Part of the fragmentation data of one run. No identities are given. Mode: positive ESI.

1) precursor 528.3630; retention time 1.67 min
+ (0-10%):
86.0974, 131.0074, 283.2622, 289.2710, 345.2946, 526.6891
++ (10-30%):
339.2881, 469.2903
++++ (70-100%):
528.3635

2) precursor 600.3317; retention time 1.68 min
+ (0-10%):
89.0583, 133.0850, 184.9642, 244.0391, 257.2539, 301.2809, 313.2780, 415.2635, 437.1914, 437.2157, 454.2939, 454.3128, 459.2525, 466.2030, 539.2032, 540.2489, 540.3063, 542.3153, 583.4415
++ (10-30%):
518.3210
+++ (30-70%):
262.0490
++++ (70-100%):
600.3295

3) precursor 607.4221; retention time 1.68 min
+ (0-10%):
184.0733, 311.1898, 331.1437, 353.1973, 457.1904, 457.2174, 466.3503, 522.3583, 549.4204
++ (10-30%):
607.4153
++++ (70-100%):
293.1774, 547.4006

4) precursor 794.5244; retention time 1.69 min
+ (0-10%):
104.1074, 437.2038, 438.1743, 459.2453, 466.2015, 485.2537, 485.2773, 518.3940, 522.3364, 524.2707, 534.2789, 540.2335, 540.2576, 540.3002, 544.3245, 544.3574, 545.3315, 560.3089, 735.4001
++ (10-30%):
733.4073
+++ (30-70%):
518.3195
++++ (70-100%):
794.5189

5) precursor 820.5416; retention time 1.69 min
+ (0-10%):
146.9791, 339.2876, 463.2199, 547.4767, 549.4863, 560.3117, 566.3184
++ (10-30%):
485.2624
+++ (30-70%):
544.3375
++++ (70-100%):
820.5428

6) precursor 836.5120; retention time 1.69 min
+ (0-10%):
146.9804, 162.9593, 479.1962, 485.2635, 498.3392, 501.2429, 518.3089, 518.3298, 522.3558, 776.4379, 776.5068, 778.5060, 833.8282, 833.9138
++ (10-30%):
544.3416
+++ (30-70%):
560.3094
++++ (70-100%):
836.5153

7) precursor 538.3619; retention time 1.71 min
+ (0-10%):
59.0621, 307.2182, 400.2911, 462.3076, 478.2291, 502.2636, 502.2846
++ (10-30%):
480.3085
+++ (30-70%):
339.2890
++++ (70-100%):
538.3591

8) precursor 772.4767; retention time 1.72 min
+ (0-10%):
184.0747, 321.2092, 475.2139, 522.3572, 544.3315, 754.5106
+++ (30-70%):
457.2047
++++ (70-100%):
518.2561, 772.4801

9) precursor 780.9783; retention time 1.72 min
+ (0-10%):
104.1051, 240.0944, 457.1979, 459.2399, 496.3409, 502.2836, 503.2943, 504.3484, 518.2453, 518.3372, 520.3240, 523.3586, 523.3881, 544.3333, 560.3179, 560.3439, 750.9423, 763.5533, 778.4994
++ (10-30%):
184.0728
++++ (70-100%):
522.3562, 780.9794

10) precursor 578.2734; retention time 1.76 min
+ (0-10%):
184.0728, 192.9566, 299.1936, 300.2018, 301.1447, 302.1468, 321.2107, 475.2033, 475.2200, 520.3392
++ (10-30%):
578.2766
++++ (70-100%):
457.2029, 518.2543

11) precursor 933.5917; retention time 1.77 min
+ (0-10%):
313.2736, 393.2449, 436.2823, 462.2972, 873.6180
+++ (30-70%):
339.2894, 454.2927, 480.3083
++++ (70-100%):
933.5953

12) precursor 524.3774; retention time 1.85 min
+ (0-10%):
86.0965, 105.1107, 124.9995, 167.9797, 339.2917, 481.2256, 522.6924
++ (10-30%):
104.1075, 463.2213
+++ (30-70%):
185.0760, 186.0776, 506.3508
++++ (70-100%):
184.0731

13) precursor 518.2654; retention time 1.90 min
+ (0-10%):
104.1053, 146.9803, 159.0634, 179.9804, 313.2758, 321.2084, 381.3009, 441.3148, 475.2201, 477.1762
++ (10-30%):
457.2026, 459.2498
++++ (70-100%):
518.2635

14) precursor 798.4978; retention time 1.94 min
+ (0-10%):
475.2119
++ (10-30%):
737.4387
+++ (30-70%):
457.2026
++++ (70-100%):
518.2537, 798.4926

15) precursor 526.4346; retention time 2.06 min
+ (0-10%):
89.0607, 133.0844, 174.1283, 177.1114, 221.1363, 221.1479, 239.1442, 283.1693, 283.1833, 309.1927, 315.2914, 341.2957, 341.3109, 466.1830, 491.3346, 508.4038, 524.7462, 524.7668
++ (10-30%):
327.2026, 509.4039
++++ (70-100%):
526.4302

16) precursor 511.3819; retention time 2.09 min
+ (0-10%):
86.0967, 105.1101, 124.9991, 166.0614, 258.1093, 327.2897, 328.2913, 434.2733, 509.7347
++ (10-30%):
104.1070
+++ (30-70%):
185.0756, 493.3478
++++ (70-100%):
184.0727

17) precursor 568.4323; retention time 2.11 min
+ (0-10%):
104.1068, 492.3423
++ (10-30%):
184.0725
++++ (70-100%):
510.3547

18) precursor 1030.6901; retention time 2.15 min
+ (0-10%):
104.1089, 258.0997, 473.2600, 510.3541, 533.3401, 544.3263, 544.3574, 548.3048, 548.3261, 774.4130, 823.3840, 909.4589, 924.4603, 970.5721, 986.5837, 1008.5560, 1012.4728, 1012.5851, 1018.5403
++ (10-30%):
532.3337, 1019.7300
++++ (70-100%):
1030.6888

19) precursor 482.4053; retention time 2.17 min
+ (0-10%):
89.0610, 133.0857, 177.1145, 207.0320, 209.0290, 223.0635, 225.0582, 281.0513, 282.0524, 283.0477, 299.0813, 308.2905, 315.2854, 340.2962, 341.3009, 357.0722, 373.1006, 441.3573, 465.1301
++ (10-30%):
283.1743
+++ (30-70%):
465.3793
++++ (70-100%):
482.4061

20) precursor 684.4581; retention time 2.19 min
+ (0-10%):
184.0744, 221.0836, 293.1792, 341.0144, 355.0597, 428.2165, 428.2467, 429.0902, 492.3553, 501.3545, 532.3360, 533.3281, 624.2296, 624.3148, 625.3295, 625.3632, 625.4357, 667.3474, 667.3879
++ (10-30%):
510.3541, 624.4432
++++ (70-100%):
684.4486

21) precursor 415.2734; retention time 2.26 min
+ (0-10%):
313.2061
++ (10-30%):
355.2149, 415.2795
++++ (70-100%):
295.1943

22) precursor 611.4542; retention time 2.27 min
+ (0-10%):
296.1979, 313.1996, 333.1626, 355.2135, 470.4015, 551.1749, 569.4564
++ (10-30%):
611.4542
+++ (30-70%):
295.1940
++++ (70-100%):
551.4322

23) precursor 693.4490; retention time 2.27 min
+ (0-10%):
377.1953, 415.2724, 437.2077, 573.3490, 633.2337, 652.3837
++ (10-30%):
651.4364
+++ (30-70%):
573.4125
++++ (70-100%):
633.4227

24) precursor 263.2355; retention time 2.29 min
+ (0-10%):
67.0563, 81.0678, 93.0684, 95.0848, 161.0676
++ (10-30%):
81.0755, 82.9993, 101.0112, 123.0790, 143.0166, 245.2312
+++ (30-70%):
143.0584, 203.0790, 203.1091
++++ (70-100%):
263.2349

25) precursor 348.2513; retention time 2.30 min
+ (0-10%):
81.0716, 91.0574, 113.0573, 176.9898, 239.2406, 253.0058, 253.0291, 267.1909, 270.9654, 295.2141, 307.1817, 313.2049, 313.2656, 330.9872, 331.0094, 331.0955, 331.1866, 331.2162
++ (10-30%):
136.0611, 313.2782, 331.2823
++++ (70-100%):
348.2501

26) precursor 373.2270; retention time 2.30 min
+ (0-10%):
59.0609, 67.0553, 95.0878, 110.1060, 161.1314, 162.1376, 175.1498, 245.2251, 263.2325, 282.2569, 313.2010, 332.2812, 355.2470, 356.1114
++ (10-30%):
246.2290, 338.2750, 355.2099, 356.2850
+++ (30-70%):
264.2417, 283.2636
++++ (70-100%):
284.2679, 295.1951

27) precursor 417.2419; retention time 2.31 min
+ (0-10%):
59.0655, 237.1601, 255.1513, 284.2687, 295.1954, 297.2303, 301.2179, 321.2122, 335.1302, 339.2281, 339.2478, 356.2437, 382.3358, 400.3323
++ (10-30%):
279.2166, 296.1999, 356.2157, 357.2285, 399.3068, 399.3311
+++ (30-70%):
297.2031
++++ (70-100%):
417.2400

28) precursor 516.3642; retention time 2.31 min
+ (0-10%):
308.2617, 311.2519, 327.2894, 355.2086, 412.1834, 413.2644, 415.1648, 456.2905, 457.2188, 457.3177, 473.2480, 498.3741, 499.3537, 499.4003
++ (10-30%):
295.1936, 385.2859, 386.2919, 396.2758, 457.2906, 481.3582, 498.3438
++++ (70-100%):
516.3597

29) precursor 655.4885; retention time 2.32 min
+ (0-10%):
279.2093, 339.2438, 377.1912, 399.2155, 399.2312, 535.3346, 553.4829, 554.4118, 595.4078, 597.3949, 613.5070, 638.4631
++ (10-30%):
279.2220, 553.4587, 595.2941, 595.4629
+++ (30-70%):
301.1418, 377.2624, 655.4844
++++ (70-100%):
301.2114, 535.4585, 595.5157

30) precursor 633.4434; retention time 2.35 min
+ (0-10%):
217.0561, 261.0450, 279.0485, 377.1935, 377.2108, 453.1731, 498.1485, 551.4367, 573.1106, 574.4219, 575.3892, 589.4458, 591.4259, 591.4435, 616.1840
++ (10-30%):
377.1312
+++ (30-70%):
573.3479
++++ (70-100%):
573.4163

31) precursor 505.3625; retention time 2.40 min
+ (0-10%):
59.0614, 120.9637, 177.0524, 197.1661, 198.1638, 308.2943, 309.3026, 314.2870, 321.2060, 325.1968, 342.3029, 357.1725, 385.2242, 403.2149, 404.2141, 445.1826, 445.2682, 445.2892, 462.2517, 462.2728, 470.3601
++++ (70-100%):
505.3651

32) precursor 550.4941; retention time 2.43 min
+ (0-10%):
184.0733, 241.1904, 308.2973, 310.3179, 491.2386, 491.2567, 492.3290, 497.2342, 515.2323, 532.4870, 537.3132, 548.7475
++++ (70-100%):
550.4940

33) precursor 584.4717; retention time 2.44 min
+ (0-10%):
89.0601, 133.0853, 177.1124, 283.1847, 285.2761, 300.2947, 301.2899, 302.2859, 302.3088, 371.2237, 371.2422, 464.2549, 524.2046, 524.2638, 524.2821, 525.3641, 526.2908, 526.3726, 526.4086, 582.6298
++ (10-30%):
567.4500
++++ (70-100%):
584.4707

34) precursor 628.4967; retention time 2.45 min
+ (0-10%):
89.0590, 104.1042, 133.0846, 177.1114, 241.2567, 265.1617, 285.2821, 305.2327, 329.3151, 345.1864, 346.2125, 415.2643, 465.2257, 465.2498, 487.2715, 487.2945, 567.4370, 568.3480, 587.4875
++ (10-30%):
546.3561, 611.4758
++++ (70-100%):
628.4955

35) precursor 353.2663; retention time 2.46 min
+ (0-10%):
59.0599, 74.0945, 95.0869, 109.1006, 145.1049, 167.0640, 270.1054, 293.1674, 312.2566, 312.2881, 335.2718, 336.1879
++ (10-30%):
336.3259
++++ (70-100%):
353.2661

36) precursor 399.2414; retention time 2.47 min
+ (0-10%):
59.0620, 145.0955, 147.0786, 147.1185, 281.1414, 296.3041, 299.1486, 339.2271, 339.2505, 358.2033, 363.2979, 382.3030
++ (10-30%):
250.0965, 299.1665, 309.2932, 381.2208, 381.2385
+++ (30-70%):
309.2734, 310.2889, 381.3124, 399.2444
++++ (70-100%):
321.2086

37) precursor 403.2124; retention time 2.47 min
+ (0-10%):
284.2677, 320.1924, 339.2246, 362.2360
++ (10-30%):
343.2009
+++ (30-70%):
403.2141
++++ (70-100%):
321.2108

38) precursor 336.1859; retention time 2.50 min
+ (0-10%):
71.0849, 137.0973, 145.0553, 150.0242, 166.0536, 209.1191, 222.1163, 235.0552, 236.0592, 237.0784, 253.2238, 295.2054, 295.2739, 318.2580, 319.2659, 334.1624, 334.1779
++++ (70-100%):
336.1817

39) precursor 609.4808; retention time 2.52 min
+ (0-10%):
314.1435, 468.3626, 468.3922, 524.3649, 549.2844, 591.3750
+++ (30-70%):
609.4761
++++ (70-100%):
327.2261

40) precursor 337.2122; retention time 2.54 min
+ (0-10%):
79.0595, 95.0844, 171.1083, 175.1185, 201.0400, 201.0525, 263.2639, 277.1989, 279.1721, 319.3033
++ (10-30%):
279.0939
+++ (30-70%):
337.2129
++++ (70-100%):
59.0621

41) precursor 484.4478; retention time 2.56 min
+ (0-10%):
99.1031, 305.2291, 310.3085, 312.3179, 321.2110, 423.2820, 424.2303, 424.2756, 431.3998, 449.2833, 449.4089, 464.3159, 475.8499
++ (10-30%):
116.1063, 341.3039, 342.3076, 364.2707
+++ (30-70%):
395.3656, 466.3212
++++ (70-100%):
308.2942, 343.3099, 484.4477

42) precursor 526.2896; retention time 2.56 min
+ (0-10%):
104.1059, 105.1076, 167.9766, 184.0717, 185.0755, 186.0775, 198.0885, 199.1325, 283.2617, 329.3008, 365.2291, 406.2100, 422.2033, 483.2439, 491.3648, 491.3992, 508.3482, 508.3762, 509.3372, 509.3720
+++ (30-70%):
465.2349
++++ (70-100%):
526.2859

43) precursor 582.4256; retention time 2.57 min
+ (0-10%):
104.1103, 184.0741, 283.2697, 303.1475, 327.2346, 341.3078, 441.3296, 461.2250, 506.3505, 506.3722, 521.2671, 522.2405, 522.2691, 522.2810, 539.2328, 547.3576, 547.4865
++ (10-30%):
300.2888, 582.4304
++++ (70-100%):
524.3718

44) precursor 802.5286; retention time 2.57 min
+ (0-10%):
184.0710, 283.2678, 459.2331, 477.2361, 701.4213, 701.4595, 741.5223, 742.2061, 784.5342, 785.4556, 785.5387, 785.5788
++ (10-30%):
459.2101, 741.4774
+++ (30-70%):
520.2704
++++ (70-100%):
802.5300

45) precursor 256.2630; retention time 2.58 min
+ (0-10%):
57.0724, 59.0515, 81.0672, 88.0742, 88.0825, 102.0938, 105.0342, 113.9496, 117.0922, 127.0844, 131.0826, 133.0875, 142.0909, 154.9738, 155.0413, 221.1846, 238.1479, 238.1718, 239.1576
++ (10-30%):
163.0735, 239.1286
++++ (70-100%):
256.2632

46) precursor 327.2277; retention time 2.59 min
+ (0-10%):
98.9841, 121.1030, 142.0522, 152.0627, 153.0733, 168.0506, 174.9922, 215.0277, 226.1004, 228.0976, 233.0375, 250.9986, 251.0422, 296.2967, 309.2106, 310.2306
++ (10-30%):
310.3051
+++ (30-70%):
282.2788
++++ (70-100%):
327.2271

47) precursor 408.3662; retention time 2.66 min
+ (0-10%):
71.0877, 130.1583, 151.0965, 153.0758, 167.0337, 177.1102, 221.1729, 250.1806, 279.1665, 307.2368, 337.3535, 367.2565, 373.2983
++ (10-30%):
89.0610, 133.0867, 149.0230, 391.2004, 391.2874
+++ (30-70%):
251.0476, 408.3718
++++ (70-100%):
195.1222, 391.3429

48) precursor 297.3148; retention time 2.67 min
+ (0-10%):
57.0752, 83.0847, 97.1017, 121.0276, 122.0271, 122.0356, 195.2119, 256.2692, 279.3061
++ (10-30%):
205.0897, 206.0886, 280.1577, 280.1711
++++ (70-100%):
149.0219, 150.0262

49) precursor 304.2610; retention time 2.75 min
+ (0-10%):
107.0560, 111.1109, 119.0961, 199.1712, 209.1486, 223.1211, 237.1862, 269.1886, 269.2199, 287.1520
++ (10-30%):
113.0583
++++ (70-100%):
304.2619

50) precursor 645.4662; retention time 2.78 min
+ (0-10%):
133.0818, 301.1358, 306.2968, 349.2457, 362.3138, 364.3196, 367.1786, 367.2349, 367.2571, 367.2835, 400.2293, 454.3602, 525.2504, 583.0914, 585.2559, 610.4435, 627.5765, 628.4493, 628.5115, 636.9576
++ (10-30%):
363.3047
++++ (70-100%):
645.4636

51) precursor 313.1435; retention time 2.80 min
+ (0-10%):
57.0705, 59.0656, 71.0887, 85.1040, 109.0993, 212.0903, 239.0723, 277.2922, 295.1896, 295.3011
+++ (30-70%):
91.0549, 205.0859, 313.1406
++++ (70-100%):
149.0226

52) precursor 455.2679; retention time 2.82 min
+ (0-10%):
59.0616, 339.2212, 365.2440, 377.2264, 414.2624
++ (10-30%):
395.2448
++++ (70-100%):
321.2091, 455.2696

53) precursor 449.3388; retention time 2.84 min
+ (0-10%):
59.0913, 181.0209, 227.0836, 347.2576, 363.3051, 367.2854, 389.2245, 389.3359, 431.3029
++ (10-30%):
245.0952, 360.3412, 432.3206
++++ (70-100%):
59.0623

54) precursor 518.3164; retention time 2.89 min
+ (0-10%):
119.0499, 227.1262, 247.2459, 265.2524, 313.2772, 321.2056, 379.2786, 457.2690, 458.2505, 458.2786, 483.3550, 483.3745, 501.2897
++ (10-30%):
217.0155, 501.3419
+++ (30-70%):
137.0593, 159.0646, 441.3225, 518.3141
++++ (70-100%):
381.3005

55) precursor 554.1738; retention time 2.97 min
+ (0-10%):
73.0484, 89.0603, 133.0842, 177.1106, 207.0310, 221.1389, 297.0829, 299.2929, 327.1997, 341.0177, 343.3181, 429.0840, 445.1229, 519.1404, 537.1541
++ (10-30%):
223.0630, 266.9990, 281.0514
+++ (30-70%):
355.0700, 537.4371, 554.1779
++++ (70-100%):
371.1019

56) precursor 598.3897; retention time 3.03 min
+ (0-10%):
89.0602, 133.0863, 163.1155, 175.1118, 213.0884, 243.1556, 255.2238, 281.1522, 317.1199, 319.1406, 324.1918, 337.2088, 371.2180, 375.1969, 469.2362, 478.3551, 581.3735
++ (10-30%):
269.1524, 431.2579, 581.4593
+++ (30-70%):
325.2158
++++ (70-100%):
598.3961

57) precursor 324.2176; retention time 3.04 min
+ (0-10%):
87.0447, 88.1095, 115.0737, 205.0840, 264.1312
++ (10-30%):
242.2430, 253.2665, 307.2540
+++ (30-70%):
149.0219, 279.1620
++++ (70-100%):
324.2174

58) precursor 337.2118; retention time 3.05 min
+ (0-10%):
59.0862, 60.0919, 201.0473, 216.9490, 279.0952, 319.2123, 319.2829
+++ (30-70%):
337.2118
++++ (70-100%):
59.0625

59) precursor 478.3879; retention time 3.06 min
+ (0-10%):
88.0761, 95.0901, 167.9955, 209.1431, 336.3169, 337.2621, 337.2797, 379.3052, 391.2494, 407.3286, 418.2003, 425.3192, 437.3446, 443.2766, 443.3315, 443.3517, 443.3786, 460.2289
++ (10-30%):
425.3441, 461.3055
++++ (70-100%):
88.1130, 478.3838

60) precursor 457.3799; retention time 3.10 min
+ (0-10%):
81.0724, 88.1148, 95.0794, 153.1341, 293.1760, 296.1882, 309.1678, 323.2230, 323.2380, 337.0328, 345.9579, 356.2253, 359.9565, 397.2752, 397.2970, 421.4101, 423.2477, 440.2148, 440.2653, 440.3690
++ (10-30%):
59.0622
++++ (70-100%):
457.3782

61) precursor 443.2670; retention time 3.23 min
+ (0-10%):
308.2301, 324.2391, 327.2227, 328.2904, 341.2291, 341.2384, 383.3063, 397.3358, 399.1638
+++ (30-70%):
383.2473
++++ (70-100%):
309.2099, 323.2254

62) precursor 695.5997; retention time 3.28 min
+ (0-10%):
350.3079, 635.4324, 677.4568, 678.5273
++ (10-30%):
580.5360
+++ (30-70%):
695.5986
++++ (70-100%):
351.3085

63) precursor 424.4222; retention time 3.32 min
+ (0-10%):
100.1130, 237.1464, 239.1415, 266.1466, 309.2021, 310.2951, 322.2127, 335.3428, 341.2356, 351.3392, 351.3688, 364.2397, 364.2538, 383.2473, 383.2846, 389.3235, 407.3247, 407.3583
++ (10-30%):
308.2943, 406.4130
+++ (30-70%):
323.2273
++++ (70-100%):
424.4271

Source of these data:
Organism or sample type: Aedes albopictus
Sample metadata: method: QTOF positive mode; time: 11 days post-oviposition; material: eggs; treatment: short day photoperiod (8h light:16h dark), diapause
Dataset: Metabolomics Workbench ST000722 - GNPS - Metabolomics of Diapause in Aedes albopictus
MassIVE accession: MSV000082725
